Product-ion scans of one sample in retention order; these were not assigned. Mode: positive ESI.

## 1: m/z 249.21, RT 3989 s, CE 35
100.859 75
114.838 372
116.078 24
116.864 61
133.117 38
135.003 22
172.865 999
174.914 108
179.191 28
187.218 27
193.178 40
202.949 38
230.979 242

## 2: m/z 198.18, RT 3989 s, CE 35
68.985 332
79.003 376
82.961 999
85.040 151
85.934 218
92.913 405
96.891 916
99.916 353
106.927 197
110.955 276
113.945 206
120.893 493
125.085 445
128.063 154
151.980 151
156.177 275
163.032 154
181.128 164

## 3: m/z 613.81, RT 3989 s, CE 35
323.868 213
359.259 426
567.039 467
572.322 999
595.157 459
597.561 420

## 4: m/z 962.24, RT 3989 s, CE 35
252.994 271
508.570 382
591.197 356
855.658 999
927.025 223
934.862 674
944.168 418

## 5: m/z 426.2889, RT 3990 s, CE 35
136.074 136
224.952 136
253.085 292
275.973 155
287.141 326
311.875 165
313.249 331
319.266 142
331.004 229
337.279 165
347.942 212
366.790 270
373.151 128
385.196 219
391.244 601
396.043 116
408.282 999
409.226 715

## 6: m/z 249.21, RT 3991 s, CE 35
100.899 60
133.137 26
159.107 43
173.004 999
213.000 41
231.083 149

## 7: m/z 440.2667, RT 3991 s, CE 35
151.082 57
161.176 81
195.244 62
226.047 42
261.045 194
273.081 44
280.252 80
288.770 48
307.349 155
353.336 53
361.777 58
384.212 104
387.121 181
399.393 40
404.858 46
407.470 97
422.114 999
423.310 268

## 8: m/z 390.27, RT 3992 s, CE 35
108.916 50
165.145 26
171.112 27
219.035 27
226.896 30
298.321 45
319.043 33
323.191 39
326.981 108
337.387 52
341.342 999
353.301 25
355.367 327
359.261 145
371.231 40
372.268 212
373.122 195
382.116 42

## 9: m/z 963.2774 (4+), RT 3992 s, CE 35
900.231 189
901.169 256
919.282 257
934.214 400
1036.854 292
1055.984 221
1137.340 666
1207.253 528
1914.420 325
1926.956 533
1951.644 389
1961.311 197
1971.655 559
1972.585 232
1979.090 494
1982.744 999
1985.787 381
1995.716 217

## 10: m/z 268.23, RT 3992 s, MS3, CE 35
184.113 21
212.172 999
252.099 80

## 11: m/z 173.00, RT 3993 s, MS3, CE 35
58.979 89
114.945 438
116.805 999

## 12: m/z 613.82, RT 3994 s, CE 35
218.928 147
307.190 137
311.292 272
327.235 155
437.384 198
450.076 192
455.142 125
476.380 98
493.198 186
497.178 72
509.312 126
551.544 106
552.945 129
569.349 93
577.295 345
578.603 93
595.391 999
596.431 313

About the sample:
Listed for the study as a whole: food metagenome, blank sample
Acquired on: LTQ-FT (Thermo Fisher Scientific)
Sample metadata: organism: food metagenome; food: Yogurt
Project: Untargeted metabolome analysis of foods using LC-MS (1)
